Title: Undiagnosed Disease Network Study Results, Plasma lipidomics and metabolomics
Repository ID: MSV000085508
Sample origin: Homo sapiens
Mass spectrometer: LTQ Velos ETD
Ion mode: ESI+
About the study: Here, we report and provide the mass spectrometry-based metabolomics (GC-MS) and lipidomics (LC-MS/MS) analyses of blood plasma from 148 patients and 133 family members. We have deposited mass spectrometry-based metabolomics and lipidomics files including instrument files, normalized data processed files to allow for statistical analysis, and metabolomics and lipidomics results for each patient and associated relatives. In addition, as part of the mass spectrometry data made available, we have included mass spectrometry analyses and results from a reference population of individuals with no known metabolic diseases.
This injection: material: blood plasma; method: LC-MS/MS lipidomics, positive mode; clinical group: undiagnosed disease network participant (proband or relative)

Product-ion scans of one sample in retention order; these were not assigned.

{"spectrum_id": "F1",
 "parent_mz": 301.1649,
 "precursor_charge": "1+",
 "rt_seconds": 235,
 "mz": [125.1136, 135.1656, 153.0561, 155.1737, 161.1809, 167.1432, 171.2148, 173.2050, 179.1880, 187.1606, 189.1697, 191.1921, 198.9770, 201.1350, 207.1617, 213.1815, 217.0848, 227.2226, 240.2589, 241.1169, 243.2512, 255.1909, 255.9234, 259.1747, 266.1942, 273.1002, 283.1815, 284.0675],
 "intensity": [40, 36, 42, 89, 37, 37, 69, 91, 55, 51, 45, 39, 38, 39, 50, 123, 40, 44, 407, 192, 143, 371, 46, 140, 61, 121, 999, 315]}

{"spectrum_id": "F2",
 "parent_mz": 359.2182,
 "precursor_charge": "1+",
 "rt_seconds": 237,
 "mz": [97.0667, 155.1416, 181.1263, 191.1364, 209.2159, 211.0821, 229.1946, 231.2318, 233.2451, 235.2006, 247.0070, 255.1616, 256.9638, 261.0729, 271.1928, 295.3126, 296.6959, 299.0747, 301.1864, 311.2327, 313.3334, 314.2562, 315.2031, 315.8988, 323.1753, 331.1621, 341.1604, 342.2121],
 "intensity": [49, 54, 58, 80, 56, 98, 48, 59, 54, 50, 64, 91, 72, 47, 195, 48, 67, 131, 111, 52, 206, 103, 139, 46, 64, 101, 999, 458]}

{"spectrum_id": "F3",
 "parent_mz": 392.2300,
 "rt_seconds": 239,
 "mz": [95.1039, 97.1085, 101.1208, 109.0720, 110.9991, 113.0317, 115.1045, 123.1521, 125.1469, 127.0942, 137.1709, 157.1051, 167.1237, 169.0309, 171.1037, 189.1813, 213.1523, 262.1459, 329.1242, 333.1066, 346.2939, 347.2119, 348.3435, 356.1686, 357.2003, 373.3459, 374.3016, 375.1521],
 "intensity": [69, 137, 71, 114, 154, 304, 152, 117, 99, 88, 97, 324, 91, 93, 138, 78, 96, 106, 198, 175, 87, 88, 68, 154, 293, 123, 853, 999]}

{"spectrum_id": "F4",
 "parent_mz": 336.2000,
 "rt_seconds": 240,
 "mz": [97.0642, 99.0440, 101.0593, 115.0752, 123.0807, 131.0706, 164.1068, 230.9231, 270.2901, 277.2171, 302.1423, 318.1718, 318.2093],
 "intensity": [961, 737, 613, 816, 839, 642, 949, 439, 471, 845, 473, 538, 999]}

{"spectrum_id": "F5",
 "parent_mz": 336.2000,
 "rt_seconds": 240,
 "mz": [111.1355, 115.1367, 123.1221, 131.1086, 137.1345, 155.1716, 157.1818, 162.1746, 164.0812, 186.2141, 191.1532, 222.1938, 234.1264, 248.1874, 262.2079, 269.3215, 274.1180, 276.2234, 277.2063, 278.2550, 285.1535, 290.2690, 291.2340, 294.2656, 300.2621, 301.1847, 318.2255, 319.2000],
 "intensity": [75, 163, 136, 105, 69, 45, 72, 54, 78, 48, 83, 113, 50, 76, 85, 56, 82, 88, 64, 148, 45, 54, 107, 110, 87, 78, 999, 474]}

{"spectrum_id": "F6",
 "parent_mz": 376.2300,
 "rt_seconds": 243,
 "mz": [97.0748, 99.0310, 109.0388, 111.1177, 113.0196, 115.1188, 123.0539, 125.1597, 127.0565, 137.1226, 139.0817, 141.1687, 157.0349, 159.1959, 169.1157, 171.1489, 181.1770, 183.1421, 193.2330, 299.0851, 301.0891, 316.2764, 331.1781, 340.4156, 341.1457, 357.4001, 358.3402, 359.1792],
 "intensity": [134, 364, 46, 85, 91, 78, 67, 38, 50, 32, 41, 61, 465, 44, 78, 49, 37, 41, 40, 64, 32, 53, 50, 64, 360, 35, 313, 999]}

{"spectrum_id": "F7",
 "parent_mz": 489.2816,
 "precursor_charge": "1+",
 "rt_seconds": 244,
 "mz": [197.0422, 210.9941, 255.1856, 283.0422, 307.1945, 316.2827, 335.1495, 357.2502, 359.0910, 373.2842, 374.9398, 389.3015, 401.3326, 412.2299, 415.1653, 429.2542, 431.3466, 443.3988, 444.6960, 445.4079, 447.3363, 453.4134, 454.3035, 461.4550, 471.2782, 472.2638, 480.0507, 480.8120],
 "intensity": [37, 43, 47, 55, 36, 35, 43, 44, 91, 44, 40, 74, 102, 62, 52, 138, 66, 35, 48, 36, 45, 128, 139, 34, 999, 372, 36, 353]}

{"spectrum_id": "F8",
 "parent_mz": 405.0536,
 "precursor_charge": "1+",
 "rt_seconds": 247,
 "mz": [97.0287, 123.1413, 235.2080, 275.1389, 291.2937, 317.3668, 341.3962, 345.1534, 347.2098, 359.3416, 361.3560, 369.2803, 386.4594, 387.2701, 388.1772],
 "intensity": [42, 78, 45, 43, 61, 49, 42, 159, 48, 86, 53, 90, 83, 999, 312]}

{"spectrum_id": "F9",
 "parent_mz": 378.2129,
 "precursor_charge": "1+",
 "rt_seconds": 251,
 "mz": [95.0414, 97.0942, 98.9822, 101.0471, 111.0798, 113.0008, 115.0583, 123.0532, 124.1266, 127.0972, 141.1168, 157.1005, 159.0895, 171.1270, 193.7759, 195.1368, 199.0941, 231.0227, 246.2390, 248.1765, 318.2321, 326.8916, 332.1451, 334.3590, 343.2615, 360.1833, 361.0920, 378.2077],
 "intensity": [163, 290, 556, 210, 228, 215, 332, 258, 75, 70, 166, 430, 63, 172, 81, 94, 69, 111, 99, 301, 99, 92, 97, 102, 109, 857, 950, 999]}

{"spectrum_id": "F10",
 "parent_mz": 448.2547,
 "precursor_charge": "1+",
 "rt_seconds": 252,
 "mz": [97.0713, 99.0604, 109.1261, 111.1103, 113.1046, 115.0422, 123.0818, 125.0864, 127.1303, 131.0878, 138.9878, 141.1778, 157.1076, 169.0432, 187.1555, 204.1794, 215.1191, 318.1745, 371.2777, 373.0967, 388.3123, 390.8075, 392.2010, 397.2787, 403.4011, 413.1517, 430.3867, 431.2382],
 "intensity": [145, 143, 142, 139, 148, 181, 152, 103, 76, 71, 77, 123, 174, 367, 103, 96, 86, 451, 129, 87, 71, 103, 202, 71, 72, 353, 377, 999]}

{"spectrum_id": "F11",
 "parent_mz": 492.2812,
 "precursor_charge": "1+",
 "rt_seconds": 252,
 "mz": [109.0636, 111.1232, 113.1465, 115.1143, 123.1033, 139.0996, 141.0829, 157.1364, 171.1678, 248.1862, 319.3034, 361.7144, 362.3422, 415.2312, 418.4272, 425.1357, 432.2133, 433.1570, 434.3077, 439.3464, 441.3182, 447.4413, 456.4852, 457.2225, 473.3631, 474.3137, 475.3341, 492.2880],
 "intensity": [73, 174, 159, 83, 267, 119, 167, 178, 94, 76, 86, 95, 483, 91, 75, 102, 314, 104, 125, 95, 95, 76, 124, 351, 155, 642, 772, 999]}

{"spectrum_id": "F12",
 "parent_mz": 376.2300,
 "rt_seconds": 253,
 "mz": [97.1023, 99.0476, 101.1208, 109.1381, 111.0883, 113.1361, 123.1548, 125.0741, 137.1169, 153.1345, 155.1216, 157.0540, 167.2184, 169.1499, 171.1311, 185.0981, 195.1625, 215.1728, 246.2594, 271.2598, 299.1586, 313.2471, 316.2231, 331.2804, 340.2682, 341.1628, 358.3415, 359.2279],
 "intensity": [129, 310, 53, 49, 76, 73, 54, 62, 29, 39, 26, 533, 28, 85, 58, 29, 37, 46, 42, 28, 57, 53, 35, 46, 36, 311, 212, 999]}

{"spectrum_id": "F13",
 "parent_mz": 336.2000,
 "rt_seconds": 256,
 "mz": [95.1174, 97.1274, 99.0825, 111.1166, 113.0701, 115.1496, 125.1300, 131.0845, 136.1717, 157.1509, 164.1312, 169.1356, 179.1563, 206.0869, 209.1671, 222.0648, 248.2500, 274.2536, 276.1077, 278.2614, 288.2181, 290.2895, 292.1651, 294.2189, 300.2322, 301.2880, 318.2465, 319.2012],
 "intensity": [67, 93, 48, 54, 40, 85, 43, 35, 36, 54, 68, 38, 36, 43, 44, 70, 78, 55, 133, 78, 36, 66, 51, 92, 98, 142, 999, 431]}

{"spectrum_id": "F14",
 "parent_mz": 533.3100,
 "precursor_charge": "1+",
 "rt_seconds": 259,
 "mz": [123.1361, 195.1929, 254.9943, 289.1462, 305.2568, 327.1565, 329.1995, 333.2171, 343.2177, 345.2396, 379.2674, 401.2608, 403.2454, 433.2525, 435.1371, 445.1372, 456.4124, 457.2850, 459.3442, 473.2125, 473.9234, 475.1116, 487.4101, 497.3204, 498.3461, 515.3029, 516.3223, 524.7434],
 "intensity": [79, 64, 101, 65, 86, 71, 66, 65, 117, 110, 65, 102, 263, 67, 79, 129, 69, 75, 66, 296, 190, 360, 104, 126, 209, 999, 499, 661]}

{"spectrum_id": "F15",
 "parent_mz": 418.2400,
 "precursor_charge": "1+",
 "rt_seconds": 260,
 "mz": [95.1201, 97.1026, 99.1137, 111.1431, 113.0489, 115.0951, 123.0323, 125.0834, 127.0992, 137.1083, 139.0905, 141.1061, 157.1314, 169.0963, 181.0871, 183.2354, 213.0929, 227.1765, 288.1617, 341.1600, 355.1607, 358.2742, 364.9414, 367.2336, 373.2803, 383.1608, 400.2006, 401.1549],
 "intensity": [28, 56, 107, 53, 71, 44, 58, 40, 36, 44, 33, 37, 87, 42, 30, 36, 27, 31, 34, 120, 69, 61, 28, 40, 73, 242, 237, 999]}

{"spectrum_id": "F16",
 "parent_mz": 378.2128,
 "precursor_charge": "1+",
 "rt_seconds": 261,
 "mz": [101.1288, 109.1472, 113.0829, 115.1459, 123.0347, 127.1456, 131.0616, 139.1704, 141.0614, 142.0392, 151.1803, 157.1645, 159.1641, 169.1837, 191.1673, 203.0942, 231.0133, 248.1210, 311.1266, 316.3235, 318.1619, 319.3252, 332.2943, 336.2462, 343.2143, 360.2498, 361.2167, 369.4131],
 "intensity": [563, 136, 534, 774, 504, 165, 94, 109, 317, 113, 84, 761, 150, 85, 89, 86, 248, 392, 151, 110, 188, 296, 93, 76, 292, 662, 999, 127]}

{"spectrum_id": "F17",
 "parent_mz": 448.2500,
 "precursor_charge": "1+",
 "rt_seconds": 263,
 "mz": [97.0614, 98.9936, 101.0570, 109.0999, 111.0473, 113.0639, 115.0937, 123.0267, 125.1200, 137.1007, 141.0977, 153.0857, 157.1406, 169.0586, 187.1570, 204.2284, 318.1783, 371.2394, 381.2324, 385.1064, 391.1675, 392.0975, 403.3138, 412.4941, 413.1969, 429.3857, 430.3489, 431.2167],
 "intensity": [137, 126, 84, 105, 87, 98, 146, 152, 67, 62, 120, 62, 127, 254, 86, 83, 249, 134, 69, 115, 226, 999, 94, 63, 261, 108, 453, 853]}

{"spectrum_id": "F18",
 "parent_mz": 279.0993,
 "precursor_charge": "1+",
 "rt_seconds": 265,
 "mz": [109.1385, 127.1279, 137.1826, 139.1397, 149.1171, 151.1799, 159.1328, 163.2060, 165.1347, 167.1110, 173.1767, 177.1720, 181.2294, 183.2357, 191.1172, 203.2064, 205.1411, 209.1422, 215.2724, 219.1457, 221.2509, 233.2029, 235.1788, 237.0532, 243.2292, 251.2015, 261.1671, 262.2505],
 "intensity": [56, 24, 51, 42, 47, 52, 29, 24, 47, 37, 26, 41, 27, 27, 53, 35, 70, 45, 27, 80, 90, 72, 45, 30, 158, 49, 999, 38]}

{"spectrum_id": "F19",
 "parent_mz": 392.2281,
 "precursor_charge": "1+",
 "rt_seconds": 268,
 "mz": [99.1002, 101.0934, 109.0911, 111.0870, 113.0232, 115.0190, 123.1371, 125.0706, 127.1008, 149.0957, 157.0426, 169.0696, 171.1522, 262.2406, 280.2493, 301.0244, 305.1814, 329.1989, 332.1865, 337.0168, 341.2395, 346.2751, 347.3705, 356.2838, 357.2122, 373.3340, 374.2564, 375.1611],
 "intensity": [298, 77, 70, 119, 243, 145, 91, 74, 131, 86, 235, 136, 100, 119, 71, 89, 66, 119, 166, 116, 96, 77, 76, 110, 415, 76, 709, 999]}

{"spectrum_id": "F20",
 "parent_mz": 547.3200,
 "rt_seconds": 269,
 "mz": [245.0269, 309.1884, 329.1408, 343.2420, 357.3254, 359.2949, 362.2904, 403.1595, 415.1120, 417.2198, 433.2869, 449.1862, 459.3339, 471.2691, 473.2615, 475.2670, 485.3631, 487.1728, 489.2532, 496.2808, 501.1423, 503.2751, 511.4211, 512.2736, 528.7577, 529.3818, 530.3294, 538.1741],
 "intensity": [101, 76, 87, 85, 78, 106, 82, 100, 114, 465, 85, 106, 180, 139, 96, 82, 104, 306, 327, 80, 116, 125, 114, 288, 190, 999, 754, 86]}

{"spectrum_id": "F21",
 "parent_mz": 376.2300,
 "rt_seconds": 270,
 "mz": [95.1207, 97.1350, 99.0852, 109.1286, 111.1332, 113.0296, 115.1292, 123.1126, 125.1577, 127.1410, 141.1329, 157.0229, 169.1661, 171.1729, 225.2065, 246.1877, 271.2079, 299.1832, 301.2582, 313.3613, 316.2662, 319.2137, 325.2434, 331.2502, 340.4218, 341.2559, 358.2158, 359.1890],
 "intensity": [36, 145, 406, 64, 59, 117, 57, 85, 31, 35, 56, 558, 84, 54, 43, 58, 32, 44, 43, 62, 45, 40, 57, 34, 50, 366, 291, 999]}

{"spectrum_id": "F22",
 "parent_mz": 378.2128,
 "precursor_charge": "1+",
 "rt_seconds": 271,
 "mz": [85.0622, 95.1068, 97.0608, 98.9764, 101.0618, 109.1238, 111.1214, 113.0840, 115.0964, 123.0171, 137.0819, 141.1282, 142.1589, 155.1087, 157.1253, 170.9082, 231.1429, 248.1862, 290.2021, 301.1891, 311.1151, 318.2604, 319.2965, 332.1364, 333.2064, 343.2797, 360.3008, 361.2409],
 "intensity": [155, 258, 493, 785, 395, 214, 366, 523, 646, 220, 147, 418, 197, 205, 536, 116, 106, 378, 96, 95, 106, 233, 114, 104, 112, 298, 995, 999]}

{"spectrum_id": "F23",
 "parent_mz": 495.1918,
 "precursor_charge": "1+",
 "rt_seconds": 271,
 "mz": [127.0155, 175.0157, 179.0468, 181.0261, 195.0419, 209.0575, 227.0470, 239.0463, 257.0587, 283.1097, 313.1201, 339.1718, 369.1828, 383.0663, 439.1285, 495.1906],
 "intensity": [98, 26, 97, 284, 161, 66, 50, 22, 31, 166, 494, 21, 873, 62, 999, 711]}

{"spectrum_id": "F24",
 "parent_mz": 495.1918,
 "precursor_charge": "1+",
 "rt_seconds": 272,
 "mz": [369.1487, 439.0973, 477.2738],
 "intensity": [145, 999, 41]}

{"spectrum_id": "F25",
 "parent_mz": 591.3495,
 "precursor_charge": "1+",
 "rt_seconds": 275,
 "mz": [255.1878, 327.0745, 375.3505, 401.2798, 403.4002, 405.2345, 417.2546, 459.3987, 461.2502, 487.2705, 489.3690, 491.2864, 493.3116, 497.3950, 503.4466, 515.3008, 517.4130, 529.5115, 530.9045, 531.5260, 533.3033, 547.2375, 555.2732, 556.3763, 559.4176, 573.3721, 574.3975, 582.5538],
 "intensity": [79, 84, 80, 106, 80, 113, 100, 80, 397, 95, 84, 68, 98, 68, 150, 66, 80, 70, 113, 243, 210, 134, 107, 212, 73, 999, 660, 85]}

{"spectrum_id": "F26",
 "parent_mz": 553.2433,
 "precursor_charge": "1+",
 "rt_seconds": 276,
 "mz": [195.0787, 237.0645, 251.2480, 267.1743, 281.2243, 293.1746, 307.1397, 309.1378, 323.1996, 335.1987, 337.2377, 351.2298, 365.2034, 379.2012, 381.1479, 395.2584, 423.1675, 439.1854, 465.3085, 479.3378, 493.2076, 494.5164, 495.1993, 507.2380, 509.2338, 534.3878, 535.2808, 536.1373],
 "intensity": [36, 55, 41, 41, 42, 44, 37, 87, 41, 41, 41, 34, 57, 45, 35, 35, 137, 54, 89, 48, 142, 52, 999, 57, 38, 104, 266, 46]}

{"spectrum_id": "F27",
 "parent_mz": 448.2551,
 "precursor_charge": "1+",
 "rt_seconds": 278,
 "mz": [97.0769, 99.0573, 101.0674, 109.1187, 111.1190, 113.0539, 114.9991, 123.1020, 125.1214, 141.0324, 157.0480, 169.0521, 187.0015, 204.1502, 229.1829, 301.1418, 318.1707, 355.6594, 371.1820, 381.2828, 388.2087, 397.1958, 403.2644, 413.1551, 429.7052, 430.3893, 431.2010, 448.2509],
 "intensity": [135, 92, 76, 109, 89, 120, 140, 119, 83, 140, 127, 227, 57, 114, 58, 58, 328, 109, 111, 65, 66, 54, 88, 297, 172, 437, 999, 408]}

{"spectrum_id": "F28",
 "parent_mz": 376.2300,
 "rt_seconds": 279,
 "mz": [97.1240, 99.0750, 101.0988, 109.0983, 111.0748, 113.0760, 115.0957, 123.1161, 125.0207, 127.0665, 129.0360, 153.1905, 155.0255, 157.0645, 169.0507, 171.1589, 185.1307, 195.1383, 215.2161, 246.2521, 299.1613, 301.2103, 313.2080, 316.2160, 325.2688, 331.2599, 341.2456, 359.2219],
 "intensity": [109, 309, 48, 29, 62, 82, 78, 73, 36, 52, 30, 42, 39, 501, 64, 45, 40, 29, 35, 36, 67, 46, 57, 49, 32, 47, 347, 999]}

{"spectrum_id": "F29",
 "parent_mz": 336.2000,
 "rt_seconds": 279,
 "mz": [101.1160, 113.0470, 115.1373, 123.1433, 131.0952, 164.1581, 178.1920, 180.0502, 189.1713, 194.1007, 195.1382, 196.1418, 199.0085, 208.0937, 218.2122, 222.1062, 248.1344, 276.0934, 277.1802, 278.2388, 285.1307, 290.2358, 292.1821, 294.0825, 300.3019, 301.1555, 318.1991, 319.2434],
 "intensity": [61, 93, 46, 165, 46, 95, 56, 43, 46, 63, 48, 67, 58, 49, 117, 73, 99, 129, 56, 88, 83, 88, 77, 79, 142, 135, 999, 395]}

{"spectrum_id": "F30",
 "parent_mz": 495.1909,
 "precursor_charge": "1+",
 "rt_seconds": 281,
 "mz": [369.2175, 435.3062, 439.1676, 477.3364],
 "intensity": [158, 22, 999, 59]}

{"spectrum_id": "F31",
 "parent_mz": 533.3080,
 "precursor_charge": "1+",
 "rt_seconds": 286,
 "mz": [123.1027, 181.1658, 255.1406, 343.2354, 360.2610, 393.1613, 401.1645, 403.1727, 433.1178, 435.1314, 445.2893, 449.1435, 456.2147, 457.2455, 459.2297, 471.3402, 473.2323, 475.1271, 487.2473, 488.3779, 489.4384, 497.3764, 498.2824, 514.7014, 515.3682, 516.3423, 524.7909, 533.3100],
 "intensity": [40, 41, 42, 49, 39, 70, 59, 153, 44, 38, 51, 86, 44, 48, 53, 49, 179, 114, 56, 62, 58, 90, 125, 91, 488, 246, 242, 999]}

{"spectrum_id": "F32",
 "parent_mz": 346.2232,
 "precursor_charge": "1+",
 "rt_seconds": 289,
 "mz": [99.0871, 101.0814, 109.0735, 111.0685, 113.1260, 123.0881, 219.0956, 269.2664, 271.1267, 283.2152, 286.1457, 288.0441, 295.2373, 300.2448, 301.2459, 304.2367, 311.2243, 329.1866],
 "intensity": [25, 27, 24, 43, 89, 26, 30, 44, 44, 28, 29, 21, 100, 28, 51, 21, 77, 999]}

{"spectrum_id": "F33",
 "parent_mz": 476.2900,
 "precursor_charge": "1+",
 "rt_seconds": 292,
 "mz": [99.0884, 111.0728, 113.0144, 115.1264, 123.0271, 139.0613, 141.0840, 157.0839, 171.0535, 179.1639, 181.2238, 195.1414, 215.2004, 329.2108, 346.1810, 399.2527, 401.1642, 409.3702, 413.3204, 416.3607, 420.2410, 423.2995, 425.1438, 441.1320, 457.3606, 458.4188, 459.2477, 476.2965],
 "intensity": [56, 49, 68, 28, 100, 32, 36, 67, 38, 32, 29, 35, 52, 27, 101, 92, 32, 35, 39, 47, 31, 31, 73, 215, 59, 178, 999, 286]}

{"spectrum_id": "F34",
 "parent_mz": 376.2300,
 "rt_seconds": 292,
 "mz": [95.0504, 99.0059, 101.1019, 109.1305, 111.0757, 113.1329, 115.1215, 123.0296, 125.0928, 139.1021, 141.1667, 153.0932, 157.0168, 169.1116, 227.1974, 246.2319, 299.1273, 301.2434, 316.2085, 317.1349, 319.2563, 320.1566, 325.2589, 331.2609, 341.1608, 357.6760, 358.4009, 359.1974],
 "intensity": [55, 350, 46, 87, 86, 124, 104, 60, 34, 39, 66, 41, 601, 86, 30, 65, 56, 34, 70, 30, 32, 75, 55, 53, 466, 72, 357, 999]}

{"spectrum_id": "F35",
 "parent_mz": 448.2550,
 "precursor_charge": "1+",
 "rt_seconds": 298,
 "mz": [99.1037, 109.1135, 111.1339, 113.0781, 115.0529, 123.0588, 125.1550, 137.0578, 141.1336, 157.1432, 169.1601, 187.1526, 204.0818, 242.9751, 318.2186, 354.2650, 355.6643, 371.2676, 381.2831, 385.1016, 388.2597, 392.1848, 393.2326, 403.2814, 413.2459, 429.4752, 430.3771, 431.2382],
 "intensity": [181, 120, 91, 125, 130, 169, 55, 82, 119, 150, 274, 69, 107, 70, 285, 83, 125, 111, 75, 99, 58, 100, 75, 99, 219, 119, 387, 999]}

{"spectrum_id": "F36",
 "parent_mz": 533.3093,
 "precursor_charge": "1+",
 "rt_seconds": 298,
 "mz": [263.2531, 269.2239, 329.2274, 333.2921, 343.1335, 345.1372, 347.2566, 403.2570, 417.2865, 419.2829, 431.2965, 433.3060, 445.3474, 457.3464, 459.3060, 473.2685, 475.0901, 487.3701, 488.4290, 489.3441, 497.4226, 498.4007, 514.7541, 515.4274, 516.3729, 524.8282, 525.4559, 527.5820],
 "intensity": [62, 61, 88, 63, 60, 68, 63, 241, 61, 122, 87, 82, 192, 91, 79, 396, 400, 252, 198, 119, 162, 264, 185, 999, 510, 519, 90, 84]}

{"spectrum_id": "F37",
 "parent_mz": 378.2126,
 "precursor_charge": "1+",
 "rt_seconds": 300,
 "mz": [85.0976, 97.0300, 99.0501, 101.0670, 109.1133, 111.1326, 113.1361, 115.0580, 123.1477, 124.0280, 125.0522, 127.0565, 141.1048, 142.1326, 157.1040, 159.1536, 169.1429, 171.0785, 231.0889, 248.1573, 311.3035, 315.1758, 334.2524, 343.0879, 359.6798, 360.3419, 361.2700, 363.2280],
 "intensity": [93, 470, 814, 466, 285, 470, 625, 625, 188, 91, 123, 175, 262, 93, 563, 111, 132, 171, 122, 610, 98, 104, 104, 300, 142, 999, 871, 100]}

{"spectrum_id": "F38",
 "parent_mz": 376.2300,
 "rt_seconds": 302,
 "mz": [97.0575, 99.0524, 109.0809, 113.1539, 115.0548, 123.1453, 125.0606, 139.1348, 141.0966, 153.1880, 155.1143, 157.0649, 169.1053, 171.0913, 183.1465, 185.1321, 227.0861, 271.2290, 299.2047, 301.3165, 313.1880, 316.3417, 319.1118, 320.1172, 331.2205, 341.2333, 358.1495, 359.1690],
 "intensity": [101, 284, 54, 89, 75, 62, 43, 39, 55, 30, 29, 456, 87, 34, 37, 40, 29, 33, 71, 38, 42, 59, 67, 253, 37, 278, 221, 999]}

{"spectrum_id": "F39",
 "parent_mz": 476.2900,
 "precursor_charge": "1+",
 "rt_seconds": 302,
 "mz": [109.1286, 115.1093, 123.0709, 137.1469, 141.1248, 153.1089, 157.1519, 171.1560, 181.1650, 215.1416, 303.2104, 329.1751, 346.3040, 399.3309, 401.1631, 409.2644, 413.1180, 416.1980, 417.2703, 419.4226, 420.3448, 425.3540, 431.3648, 440.3928, 441.3207, 457.4334, 458.4812, 459.3039],
 "intensity": [30, 40, 81, 29, 32, 29, 67, 31, 47, 52, 30, 47, 132, 90, 51, 33, 38, 60, 37, 35, 44, 47, 29, 33, 205, 79, 265, 999]}

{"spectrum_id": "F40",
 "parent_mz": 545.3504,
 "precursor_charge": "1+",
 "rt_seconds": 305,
 "mz": [181.1410, 229.1494, 255.2262, 281.0656, 312.9962, 355.2013, 359.2475, 371.3422, 372.3138, 391.2552, 415.3142, 447.2515, 457.2088, 467.6730, 468.4124, 469.5059, 483.4105, 485.2207, 486.3445, 487.2781, 488.2674, 499.3124, 500.2814, 501.1960, 509.3842, 510.3774, 527.2649, 528.2717],
 "intensity": [69, 74, 69, 65, 74, 130, 111, 72, 90, 70, 290, 70, 166, 69, 255, 216, 72, 271, 197, 278, 83, 98, 72, 132, 114, 257, 999, 589]}

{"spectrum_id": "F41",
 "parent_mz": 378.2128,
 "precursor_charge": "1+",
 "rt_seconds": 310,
 "mz": [97.1164, 99.0150, 101.1026, 109.0963, 111.1102, 113.1241, 115.0742, 123.0793, 125.1428, 127.0489, 129.0525, 137.0969, 139.1702, 141.1506, 142.1621, 155.1331, 157.1370, 163.2131, 171.1331, 248.1804, 290.1664, 318.2441, 327.2976, 332.3377, 343.2696, 360.1657, 361.2410, 363.1259],
 "intensity": [434, 545, 250, 229, 242, 364, 470, 307, 75, 62, 66, 154, 81, 204, 66, 86, 437, 67, 107, 340, 64, 171, 66, 63, 120, 999, 571, 113]}

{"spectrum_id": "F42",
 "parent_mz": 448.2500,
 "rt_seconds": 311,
 "mz": [97.0341, 99.0471, 101.1272, 109.0398, 111.0383, 113.0506, 115.1035, 123.1248, 125.1333, 137.1284, 157.1581, 169.0406, 204.0871, 261.1337, 301.1849, 318.2053, 337.0920, 355.6585, 356.2908, 371.1042, 381.2576, 388.3075, 393.0714, 397.1960, 403.2769, 413.2650, 430.3350, 431.1597],
 "intensity": [54, 82, 36, 46, 33, 49, 32, 45, 29, 32, 55, 99, 27, 28, 30, 113, 47, 224, 52, 68, 33, 37, 999, 30, 48, 85, 156, 371]}

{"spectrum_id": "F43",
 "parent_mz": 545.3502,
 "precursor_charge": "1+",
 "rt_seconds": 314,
 "mz": [266.8275, 339.1315, 341.2419, 357.2446, 383.3543, 397.2618, 409.1907, 415.3145, 429.3226, 445.1247, 446.3421, 457.2350, 468.3810, 469.3814, 470.2828, 471.2776, 485.3844, 486.4164, 487.4409, 489.2278, 497.3111, 499.3038, 501.2533, 503.2772, 509.5593, 510.4710, 527.3588, 528.3195],
 "intensity": [187, 124, 172, 151, 166, 95, 98, 448, 143, 215, 141, 191, 392, 463, 136, 115, 330, 228, 348, 212, 103, 109, 202, 109, 226, 434, 999, 926]}

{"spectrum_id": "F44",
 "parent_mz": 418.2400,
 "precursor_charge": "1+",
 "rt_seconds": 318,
 "mz": [99.0551, 101.0804, 111.1248, 112.9886, 115.1066, 123.1277, 141.0838, 153.0085, 157.1300, 169.1542, 181.1127, 189.0467, 197.1107, 222.9336, 227.0874, 288.2050, 330.2443, 341.2845, 343.1906, 355.1916, 358.3301, 359.2273, 367.2878, 373.3022, 382.4126, 383.1960, 400.2460, 401.2066],
 "intensity": [91, 25, 53, 53, 33, 76, 50, 29, 135, 107, 31, 28, 26, 27, 27, 45, 35, 120, 34, 54, 66, 29, 32, 73, 42, 185, 216, 999]}

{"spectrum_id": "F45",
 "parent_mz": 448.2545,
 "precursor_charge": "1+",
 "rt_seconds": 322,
 "mz": [97.0600, 99.0557, 109.0623, 113.1162, 115.0999, 123.1114, 125.0974, 127.1464, 141.1086, 143.1378, 153.1194, 157.1089, 169.0661, 187.0989, 204.0994, 229.0913, 301.1606, 318.2273, 371.3014, 373.0666, 381.2794, 385.3152, 397.2494, 403.3336, 413.3210, 429.3729, 430.3380, 431.2245],
 "intensity": [138, 166, 114, 150, 170, 154, 68, 68, 100, 57, 55, 127, 256, 107, 101, 57, 63, 404, 95, 58, 89, 72, 68, 125, 202, 164, 479, 999]}

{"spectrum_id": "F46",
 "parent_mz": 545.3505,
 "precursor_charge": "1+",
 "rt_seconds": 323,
 "mz": [237.2003, 253.2301, 255.2577, 311.1890, 318.0342, 327.2313, 342.1382, 345.2452, 355.2945, 359.2257, 369.1431, 372.3229, 403.9532, 415.2666, 417.1800, 457.2677, 468.2493, 471.1307, 478.3396, 482.3195, 485.2625, 487.1416, 499.4493, 509.2300, 510.3731, 526.5217, 527.3270, 528.2737],
 "intensity": [80, 87, 114, 101, 88, 116, 82, 105, 112, 115, 120, 99, 97, 345, 87, 177, 82, 87, 386, 92, 307, 157, 119, 174, 250, 80, 999, 697]}

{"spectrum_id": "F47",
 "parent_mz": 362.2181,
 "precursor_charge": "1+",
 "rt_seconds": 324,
 "mz": [99.0477, 101.0999, 109.1252, 113.1254, 115.1155, 122.9807, 131.1681, 137.0948, 139.1457, 141.0725, 153.1323, 157.0725, 181.0092, 215.2101, 232.1847, 261.1983, 271.1670, 295.3386, 299.2408, 301.2796, 302.0635, 303.1426, 311.2977, 327.1967, 343.3903, 344.2732, 345.2471, 345.9531],
 "intensity": [199, 89, 45, 183, 100, 114, 34, 43, 55, 50, 28, 180, 83, 51, 39, 29, 57, 43, 56, 46, 58, 67, 30, 67, 58, 266, 999, 30]}

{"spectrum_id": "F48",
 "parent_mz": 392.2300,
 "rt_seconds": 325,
 "mz": [97.0834, 98.9888, 109.0386, 111.0617, 113.0285, 115.0810, 123.1263, 127.0803, 131.1222, 137.1502, 149.0798, 157.1094, 169.1434, 171.0197, 262.1141, 280.1852, 315.2715, 329.2618, 332.1993, 333.0409, 334.2923, 346.3742, 351.1048, 356.2642, 357.2275, 373.3576, 374.2611, 375.1955],
 "intensity": [177, 309, 72, 79, 309, 112, 120, 104, 69, 68, 68, 271, 105, 93, 68, 123, 110, 156, 99, 99, 86, 106, 73, 148, 390, 174, 939, 999]}

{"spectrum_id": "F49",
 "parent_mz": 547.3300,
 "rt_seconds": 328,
 "mz": [123.1435, 245.2060, 303.0304, 328.2122, 347.3269, 359.2973, 374.3394, 387.2299, 393.2618, 417.2772, 433.2241, 447.4059, 449.0435, 459.3091, 473.3609, 484.3474, 485.4854, 487.2540, 489.2687, 501.4650, 503.3391, 511.3945, 512.4224, 528.7026, 529.4016, 530.2747, 538.8366, 547.3350],
 "intensity": [34, 32, 37, 36, 40, 36, 39, 35, 32, 180, 48, 39, 81, 57, 61, 35, 39, 146, 100, 84, 82, 56, 70, 118, 481, 495, 76, 999]}

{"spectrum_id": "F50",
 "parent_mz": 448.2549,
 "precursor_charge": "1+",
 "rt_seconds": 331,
 "mz": [99.0983, 109.0944, 111.0963, 113.0552, 115.1153, 123.0472, 125.1337, 139.1508, 141.0666, 155.1689, 157.0908, 169.1169, 187.1370, 204.1950, 290.2017, 301.1184, 318.1681, 371.3601, 381.3487, 388.3950, 397.3352, 402.6717, 403.3922, 412.2595, 413.2242, 429.5057, 430.3588, 431.2826],
 "intensity": [162, 133, 99, 112, 159, 132, 65, 67, 158, 81, 140, 253, 106, 103, 72, 82, 298, 105, 69, 82, 70, 92, 76, 67, 293, 188, 445, 999]}

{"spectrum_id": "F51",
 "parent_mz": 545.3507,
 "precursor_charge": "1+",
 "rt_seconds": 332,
 "mz": [123.1243, 165.1346, 251.2081, 283.2774, 297.2712, 300.1530, 345.2916, 355.2961, 413.3122, 415.2527, 441.4070, 443.3622, 445.4838, 459.1943, 467.9781, 469.1747, 471.2994, 485.3522, 487.3131, 499.3568, 500.5150, 501.2862, 503.3270, 509.3503, 510.3296, 526.7598, 527.3805, 528.4183],
 "intensity": [82, 114, 66, 62, 63, 65, 75, 89, 63, 184, 62, 78, 68, 116, 112, 145, 94, 219, 196, 97, 74, 139, 67, 102, 175, 151, 999, 555]}
